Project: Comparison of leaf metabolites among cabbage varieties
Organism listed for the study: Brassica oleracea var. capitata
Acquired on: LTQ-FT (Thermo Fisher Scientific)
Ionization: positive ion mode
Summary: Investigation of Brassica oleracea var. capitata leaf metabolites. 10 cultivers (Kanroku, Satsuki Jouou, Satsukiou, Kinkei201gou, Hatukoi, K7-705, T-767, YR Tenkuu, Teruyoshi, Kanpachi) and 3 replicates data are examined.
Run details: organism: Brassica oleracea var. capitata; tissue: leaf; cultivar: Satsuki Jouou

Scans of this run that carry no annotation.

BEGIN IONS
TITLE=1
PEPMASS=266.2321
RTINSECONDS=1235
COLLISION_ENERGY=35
166.143 148
167.103 101
173.990 46
202.063 486
203.090 51
230.202 48
238.044 999
239.102 53
248.202 110
249.253 96
251.024 306
END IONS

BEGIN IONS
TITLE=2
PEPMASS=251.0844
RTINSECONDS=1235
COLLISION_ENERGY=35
130.151 382
147.072 97
163.178 99
175.014 503
204.961 177
207.089 319
208.828 65
215.218 151
217.748 42
223.043 264
232.991 567
234.978 999
236.162 91
END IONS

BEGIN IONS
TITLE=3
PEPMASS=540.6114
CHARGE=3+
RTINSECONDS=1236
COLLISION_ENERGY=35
218.943 252
233.898 912
237.181 98
285.293 113
340.375 738
344.783 65
355.270 691
376.512 999
412.142 414
422.642 146
442.877 219
471.330 98
482.378 561
485.363 317
512.452 251
520.415 699
728.441 572
808.662 535
908.198 640
END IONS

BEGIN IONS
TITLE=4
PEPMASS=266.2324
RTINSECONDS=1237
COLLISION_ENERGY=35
165.989 95
167.113 41
174.109 63
201.935 504
230.114 49
238.029 999
248.049 168
249.025 579
250.130 50
251.027 244
END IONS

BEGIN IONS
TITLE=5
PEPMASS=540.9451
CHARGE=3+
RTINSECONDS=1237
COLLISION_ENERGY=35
219.368 135
227.337 100
291.446 110
327.493 102
350.309 88
372.212 61
380.236 106
428.448 227
473.142 85
482.421 345
495.174 87
497.491 98
509.905 163
512.154 145
522.981 170
525.832 382
626.350 108
693.729 95
736.295 999
736.994 263
784.501 60
808.317 89
END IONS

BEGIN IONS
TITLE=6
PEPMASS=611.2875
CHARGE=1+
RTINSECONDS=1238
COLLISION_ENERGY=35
195.115 140
196.201 57
236.171 55
237.191 41
365.157 55
366.228 141
367.269 46
368.229 51
369.205 103
397.244 411
398.233 999
399.324 259
436.257 78
437.199 122
438.335 40
448.221 389
449.207 964
450.206 281
578.279 294
579.286 133
END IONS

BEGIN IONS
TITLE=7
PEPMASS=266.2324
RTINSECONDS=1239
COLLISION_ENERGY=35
166.176 164
167.070 61
202.013 615
236.153 42
238.005 999
248.056 281
249.176 619
250.886 233
END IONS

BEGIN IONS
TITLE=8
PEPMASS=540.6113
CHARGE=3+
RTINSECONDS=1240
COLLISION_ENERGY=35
189.444 76
219.145 999
237.146 304
313.772 137
396.294 165
407.319 73
409.282 114
437.392 83
442.157 184
482.501 172
483.296 45
491.036 435
494.966 81
497.735 263
503.959 184
509.569 178
512.555 57
522.175 92
523.183 272
724.287 108
736.577 848
811.518 301
END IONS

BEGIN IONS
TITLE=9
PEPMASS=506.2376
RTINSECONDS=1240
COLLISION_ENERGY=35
251.093 999
447.036 393
END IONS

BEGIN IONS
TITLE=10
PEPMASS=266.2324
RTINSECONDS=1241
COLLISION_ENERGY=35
166.127 143
174.139 82
202.014 523
238.035 999
248.048 462
249.077 168
250.991 225
END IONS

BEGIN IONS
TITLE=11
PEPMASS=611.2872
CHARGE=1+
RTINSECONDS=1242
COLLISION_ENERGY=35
195.119 135
196.210 72
236.183 59
365.258 51
366.235 127
367.219 61
368.211 46
369.210 98
397.267 430
398.234 939
399.239 246
436.257 69
437.224 115
448.277 400
449.252 999
450.214 310
578.259 306
579.283 118
593.288 52
END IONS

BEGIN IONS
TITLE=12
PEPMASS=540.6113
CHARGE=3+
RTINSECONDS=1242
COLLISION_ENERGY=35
178.265 83
189.133 74
219.192 999
225.272 124
236.145 124
293.900 136
311.160 244
327.076 350
329.202 175
376.384 86
378.044 216
382.338 72
411.955 225
441.261 78
491.245 190
496.566 80
499.602 134
510.714 86
523.308 310
663.787 124
773.270 199
1221.767 83
END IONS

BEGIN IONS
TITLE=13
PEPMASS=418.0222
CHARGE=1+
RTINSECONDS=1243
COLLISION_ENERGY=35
288.913 136
339.025 999
END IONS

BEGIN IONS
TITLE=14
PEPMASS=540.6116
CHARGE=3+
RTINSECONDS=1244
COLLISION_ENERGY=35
167.293 72
174.781 67
219.108 999
237.048 364
343.146 88
361.120 184
395.126 85
407.044 147
408.499 192
409.235 64
450.457 91
452.954 700
456.084 97
461.464 67
465.172 170
480.850 181
512.929 75
522.079 160
523.333 205
730.487 114
736.486 395
800.549 96
END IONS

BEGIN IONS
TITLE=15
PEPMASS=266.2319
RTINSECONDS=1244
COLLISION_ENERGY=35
166.039 177
167.145 61
174.066 76
175.086 48
202.088 484
204.220 71
237.924 999
238.821 53
248.110 353
249.085 60
250.294 112
250.978 294
END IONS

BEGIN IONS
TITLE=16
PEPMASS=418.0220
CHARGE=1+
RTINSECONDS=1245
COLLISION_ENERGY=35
288.951 118
339.019 999
END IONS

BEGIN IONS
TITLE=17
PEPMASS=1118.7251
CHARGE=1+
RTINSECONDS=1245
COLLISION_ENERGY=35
552.862 92
776.550 163
953.542 176
1008.486 85
1077.922 183
1098.472 999
1100.324 712
END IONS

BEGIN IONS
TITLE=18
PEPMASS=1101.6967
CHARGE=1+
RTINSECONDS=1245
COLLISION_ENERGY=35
339.212 49
391.305 50
485.290 192
486.284 86
504.259 51
514.158 46
607.305 95
632.278 46
647.310 334
665.351 999
891.428 84
892.345 55
970.526 63
988.557 41
1043.368 170
1083.630 276
END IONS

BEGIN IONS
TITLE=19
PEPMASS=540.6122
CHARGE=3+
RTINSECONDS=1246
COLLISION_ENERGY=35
157.308 141
175.220 205
189.009 88
200.402 97
219.254 999
233.547 148
257.600 145
263.122 159
335.866 145
375.581 249
404.381 130
440.173 145
460.961 84
471.767 180
480.406 163
504.184 142
521.531 138
522.586 614
523.479 173
532.808 188
736.337 299
883.372 311
END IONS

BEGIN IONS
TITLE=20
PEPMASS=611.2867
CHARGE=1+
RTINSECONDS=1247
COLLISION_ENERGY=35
195.174 144
196.113 72
236.235 59
237.232 47
365.273 50
366.235 121
367.224 48
368.249 70
369.183 96
397.262 411
398.266 900
399.306 217
436.226 63
437.189 118
448.263 409
449.232 999
450.204 252
578.216 269
579.328 117
593.254 47
END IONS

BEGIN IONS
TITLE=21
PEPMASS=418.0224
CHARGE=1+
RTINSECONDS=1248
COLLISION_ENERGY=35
288.983 139
339.084 999
END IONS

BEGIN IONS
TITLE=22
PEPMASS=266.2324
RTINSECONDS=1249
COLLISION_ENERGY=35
166.048 113
167.150 44
173.974 72
202.161 535
237.953 999
248.157 109
249.998 47
250.964 296
END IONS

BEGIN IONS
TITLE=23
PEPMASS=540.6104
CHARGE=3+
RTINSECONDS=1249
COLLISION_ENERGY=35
169.491 137
219.095 102
277.163 143
341.384 83
349.271 326
363.174 205
378.132 101
379.439 205
394.439 227
430.961 376
455.271 260
459.001 97
461.442 173
471.937 393
482.385 223
486.474 517
505.809 469
509.695 584
593.363 441
680.058 203
736.413 999
737.194 173
END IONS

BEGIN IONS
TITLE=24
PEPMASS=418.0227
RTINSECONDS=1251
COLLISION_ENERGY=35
288.932 118
339.026 999
END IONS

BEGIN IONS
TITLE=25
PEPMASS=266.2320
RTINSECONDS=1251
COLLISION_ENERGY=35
165.979 76
167.089 61
174.073 48
201.975 547
224.829 44
237.943 999
248.234 126
249.184 636
250.984 387
END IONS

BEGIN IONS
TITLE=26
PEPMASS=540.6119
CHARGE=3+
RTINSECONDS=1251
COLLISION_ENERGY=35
190.035 309
208.043 493
265.273 579
281.252 543
310.130 321
377.911 999
379.330 321
381.823 393
460.425 505
461.229 235
474.838 741
482.393 699
495.467 234
505.233 315
520.782 302
522.268 370
526.008 274
626.473 240
697.421 326
709.592 336
736.417 840
808.101 415
END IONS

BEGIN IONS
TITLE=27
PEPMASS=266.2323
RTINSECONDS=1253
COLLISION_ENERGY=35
138.045 58
165.974 120
167.053 97
173.985 64
202.052 480
223.077 45
238.046 999
248.082 80
250.316 68
250.964 241
END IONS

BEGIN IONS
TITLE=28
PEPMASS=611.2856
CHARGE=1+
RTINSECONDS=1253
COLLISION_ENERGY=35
195.090 132
196.224 55
236.133 62
365.243 62
366.242 125
367.252 43
368.244 61
369.244 94
397.297 449
398.301 945
399.289 221
436.265 70
437.216 129
448.203 426
449.220 999
450.219 227
578.273 313
579.301 107
593.296 50
END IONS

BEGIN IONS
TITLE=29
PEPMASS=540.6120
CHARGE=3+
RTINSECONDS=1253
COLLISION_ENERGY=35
189.298 197
197.999 142
237.132 237
285.021 313
356.907 463
376.149 352
391.720 487
423.101 217
445.267 129
481.056 196
483.344 602
504.765 317
509.739 999
521.885 453
522.554 757
523.317 377
525.315 231
654.371 129
685.281 339
688.177 692
736.115 818
761.367 176
END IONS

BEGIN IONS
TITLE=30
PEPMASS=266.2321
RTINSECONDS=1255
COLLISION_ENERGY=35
166.046 122
167.034 88
174.051 56
202.017 519
237.918 999
248.228 47
249.915 76
250.998 345
END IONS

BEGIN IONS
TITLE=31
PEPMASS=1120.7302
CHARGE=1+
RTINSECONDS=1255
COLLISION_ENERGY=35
348.145 124
570.573 71
746.031 177
765.417 252
789.780 113
834.797 72
877.945 256
879.227 101
889.617 64
935.343 126
958.095 121
964.694 72
989.877 999
990.625 195
994.655 194
1007.811 376
1010.814 75
1023.304 169
1062.076 69
1077.236 339
1093.286 337
1093.956 334
END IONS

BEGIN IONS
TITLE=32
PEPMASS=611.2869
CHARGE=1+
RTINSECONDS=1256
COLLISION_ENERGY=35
195.133 136
196.143 65
236.264 56
237.225 42
365.266 57
366.248 106
367.215 42
368.223 45
369.234 91
397.248 437
398.252 942
399.286 251
436.241 67
437.230 134
448.210 419
449.237 999
450.216 278
577.557 42
578.331 275
579.309 121
593.299 44
END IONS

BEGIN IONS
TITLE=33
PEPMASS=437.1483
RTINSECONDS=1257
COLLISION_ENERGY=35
308.087 999
END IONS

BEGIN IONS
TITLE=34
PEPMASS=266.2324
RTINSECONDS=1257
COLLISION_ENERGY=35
166.102 120
167.080 92
173.925 72
202.006 508
237.947 999
247.964 65
249.138 164
250.087 63
250.940 235
END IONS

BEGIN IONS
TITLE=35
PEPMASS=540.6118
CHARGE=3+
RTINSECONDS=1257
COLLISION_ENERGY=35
185.547 41
405.353 45
466.130 47
491.651 187
512.293 66
523.246 234
525.889 105
529.904 59
593.970 64
680.676 83
710.307 115
736.411 999
950.933 59
END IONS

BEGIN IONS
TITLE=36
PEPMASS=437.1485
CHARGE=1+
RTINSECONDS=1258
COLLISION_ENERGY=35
308.123 999
END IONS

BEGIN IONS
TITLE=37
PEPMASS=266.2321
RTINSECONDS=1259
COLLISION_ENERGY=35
138.137 41
166.067 112
167.140 57
174.043 80
201.933 726
222.963 71
237.982 999
239.043 62
248.158 59
249.055 159
250.984 208
END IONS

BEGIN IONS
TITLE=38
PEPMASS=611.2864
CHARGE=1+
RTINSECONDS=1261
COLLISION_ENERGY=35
195.121 126
196.121 53
236.232 59
237.220 43
365.242 60
366.184 118
368.177 62
369.184 97
397.234 414
398.210 919
399.251 201
436.265 55
437.218 108
448.277 438
449.225 999
450.206 224
578.235 302
579.336 102
593.300 63
END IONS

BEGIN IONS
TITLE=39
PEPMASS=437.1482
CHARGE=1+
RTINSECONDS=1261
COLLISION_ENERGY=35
308.098 999
END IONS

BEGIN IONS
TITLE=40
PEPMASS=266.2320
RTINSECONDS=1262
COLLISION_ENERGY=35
166.074 68
167.085 76
174.013 70
202.081 477
238.074 999
249.186 231
251.118 304
END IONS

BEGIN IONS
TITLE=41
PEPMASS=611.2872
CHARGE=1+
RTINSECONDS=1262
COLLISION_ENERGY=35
195.108 160
196.101 78
236.245 52
237.220 48
365.214 52
366.229 111
367.194 54
368.236 74
369.218 98
397.381 476
398.256 923
399.198 262
436.313 67
437.194 106
448.245 360
449.231 999
450.190 306
578.269 283
579.269 152
593.249 60
END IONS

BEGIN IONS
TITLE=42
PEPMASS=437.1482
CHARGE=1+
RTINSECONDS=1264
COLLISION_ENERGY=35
308.061 999
END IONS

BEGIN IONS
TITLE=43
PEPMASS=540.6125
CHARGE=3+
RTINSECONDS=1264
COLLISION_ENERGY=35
281.133 402
294.080 329
302.486 192
310.091 148
311.054 184
407.085 152
438.049 141
440.160 447
445.765 270
480.201 663
491.190 447
496.477 172
511.059 321
512.299 154
523.355 632
528.523 692
571.262 125
680.165 482
682.283 521
696.388 134
724.652 184
736.395 999
END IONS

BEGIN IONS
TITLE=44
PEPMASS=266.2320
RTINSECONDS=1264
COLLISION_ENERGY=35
165.952 87
167.028 94
174.118 85
195.135 58
202.070 656
238.071 999
248.244 97
251.099 345
END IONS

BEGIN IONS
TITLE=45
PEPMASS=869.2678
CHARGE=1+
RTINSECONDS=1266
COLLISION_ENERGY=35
321.260 47
339.202 531
351.195 105
369.096 999
500.897 485
531.168 49
545.216 50
634.994 41
707.087 129
787.097 131
825.808 48
830.257 45
837.352 67
850.352 110
852.494 91
END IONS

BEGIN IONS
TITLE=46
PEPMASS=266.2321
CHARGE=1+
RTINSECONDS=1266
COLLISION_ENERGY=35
166.134 78
167.081 52
174.174 45
202.067 539
223.088 42
224.063 49
237.943 999
248.287 177
249.177 367
250.117 51
251.069 275
END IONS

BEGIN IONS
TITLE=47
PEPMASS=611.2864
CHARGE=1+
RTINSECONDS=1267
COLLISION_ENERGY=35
195.093 136
196.211 72
236.235 54
365.291 58
366.251 117
368.248 71
369.245 98
397.276 445
398.316 999
399.348 176
436.228 59
437.182 128
448.221 394
449.225 971
450.275 174
578.344 321
579.338 61
593.285 49
END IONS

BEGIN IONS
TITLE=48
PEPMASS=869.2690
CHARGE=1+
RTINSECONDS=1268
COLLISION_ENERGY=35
321.221 120
339.122 863
355.097 45
369.004 999
500.899 815
501.614 45
544.603 84
545.246 47
650.007 44
706.803 138
738.397 137
766.397 68
792.479 49
795.104 79
805.559 44
822.562 43
848.905 94
850.080 69
850.915 58
854.756 79
END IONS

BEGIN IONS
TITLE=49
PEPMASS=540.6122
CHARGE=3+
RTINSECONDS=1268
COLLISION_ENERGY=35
204.946 71
214.969 106
246.331 189
320.929 96
331.318 91
394.141 81
397.088 132
421.553 166
437.450 61
458.268 101
482.810 652
491.318 772
496.314 193
497.117 181
498.003 209
509.044 106
511.960 301
522.668 999
523.704 576
652.381 626
731.869 61
736.498 261
END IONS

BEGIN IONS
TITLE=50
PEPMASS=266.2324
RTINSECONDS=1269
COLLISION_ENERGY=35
138.079 40
166.134 71
167.122 84
174.042 63
194.926 42
202.091 554
237.957 999
239.037 41
248.197 59
249.229 107
250.225 56
251.053 184
END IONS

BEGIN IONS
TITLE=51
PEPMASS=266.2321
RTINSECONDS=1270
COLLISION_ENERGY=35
166.041 165
167.189 69
174.197 70
202.054 533
221.014 48
222.918 54
237.995 999
251.006 336
END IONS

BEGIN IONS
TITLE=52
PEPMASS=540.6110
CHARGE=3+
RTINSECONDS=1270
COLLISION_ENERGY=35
308.385 157
322.892 172
327.347 122
378.210 784
391.264 210
393.470 207
410.362 208
423.385 631
427.957 499
449.319 150
450.154 472
460.135 145
473.408 389
481.523 314
505.391 268
506.175 143
514.132 579
523.070 107
722.849 999
809.286 471
910.227 708
922.346 186
END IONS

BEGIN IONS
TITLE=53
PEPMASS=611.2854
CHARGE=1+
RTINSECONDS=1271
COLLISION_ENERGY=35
195.113 121
196.208 78
236.168 66
365.237 65
366.229 105
368.270 58
369.245 109
397.283 446
398.278 999
399.280 206
436.142 67
437.123 136
448.242 394
449.259 952
450.239 184
578.249 319
579.274 79
592.366 43
593.227 50
END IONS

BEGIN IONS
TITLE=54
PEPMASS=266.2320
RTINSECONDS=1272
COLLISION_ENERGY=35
166.109 76
167.154 51
174.156 92
202.055 479
238.019 999
248.116 85
249.181 206
250.235 68
250.935 238
END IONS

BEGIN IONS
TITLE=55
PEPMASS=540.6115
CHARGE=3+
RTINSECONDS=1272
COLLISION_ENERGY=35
177.958 91
178.931 161
209.223 211
251.173 238
310.132 203
364.298 249
367.325 101
376.995 245
393.428 304
405.453 376
409.671 113
411.039 309
412.299 331
427.142 218
441.435 203
456.400 214
464.105 166
472.230 514
493.431 777
736.300 999
1193.821 176
END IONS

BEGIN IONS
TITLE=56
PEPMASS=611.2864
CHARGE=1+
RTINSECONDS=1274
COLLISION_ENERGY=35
195.082 120
196.076 66
236.198 67
365.362 68
366.266 87
367.267 41
368.228 55
369.207 101
397.236 445
398.230 905
399.258 192
436.259 57
437.278 130
448.183 393
449.208 999
450.138 245
578.284 270
579.345 102
593.303 56
END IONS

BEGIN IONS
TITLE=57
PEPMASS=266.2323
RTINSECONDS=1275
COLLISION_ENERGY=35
166.134 103
167.001 92
174.139 72
201.974 719
224.755 62
238.080 999
238.924 41
248.072 70
249.234 58
250.223 66
250.963 249
END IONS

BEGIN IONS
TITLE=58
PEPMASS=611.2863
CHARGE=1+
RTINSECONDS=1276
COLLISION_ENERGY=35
195.112 127
196.245 71
236.176 65
365.203 54
366.198 105
367.215 42
368.165 51
369.171 107
397.254 411
398.248 999
399.276 185
436.209 59
437.209 122
448.248 420
449.256 979
450.272 207
578.234 366
579.265 98
593.274 61
END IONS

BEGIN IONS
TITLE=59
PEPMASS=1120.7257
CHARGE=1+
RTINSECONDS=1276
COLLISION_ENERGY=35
570.451 708
634.455 281
654.209 354
665.861 296
766.179 267
777.975 296
835.660 639
866.478 688
877.541 684
878.930 333
881.693 326
890.154 999
898.278 270
964.447 564
982.669 268
990.248 486
994.549 228
1007.650 557
1010.728 588
1059.752 286
1062.212 341
1093.666 402
END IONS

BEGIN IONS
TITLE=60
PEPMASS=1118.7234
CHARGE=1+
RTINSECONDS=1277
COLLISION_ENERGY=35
668.049 761
701.401 254
833.880 620
835.413 999
1019.956 919
END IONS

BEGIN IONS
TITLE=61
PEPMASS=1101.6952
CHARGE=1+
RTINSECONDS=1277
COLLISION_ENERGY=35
339.185 78
485.214 217
486.149 108
504.285 51
607.371 93
647.356 324
665.226 999
891.513 82
892.474 43
970.243 63
988.428 45
1043.481 176
1073.414 41
1083.664 275
END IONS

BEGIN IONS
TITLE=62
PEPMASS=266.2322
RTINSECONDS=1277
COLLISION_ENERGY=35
138.026 42
166.147 130
167.198 43
174.165 61
178.218 68
202.012 388
237.995 999
251.114 205
END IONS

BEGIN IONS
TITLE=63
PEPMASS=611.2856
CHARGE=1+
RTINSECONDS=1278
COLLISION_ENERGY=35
195.121 143
196.201 66
236.257 72
237.279 41
365.273 60
366.233 120
368.202 43
369.187 96
397.260 428
398.244 999
399.213 283
436.218 68
437.179 102
448.249 434
449.257 981
450.216 324
578.299 320
579.273 147
593.248 54
END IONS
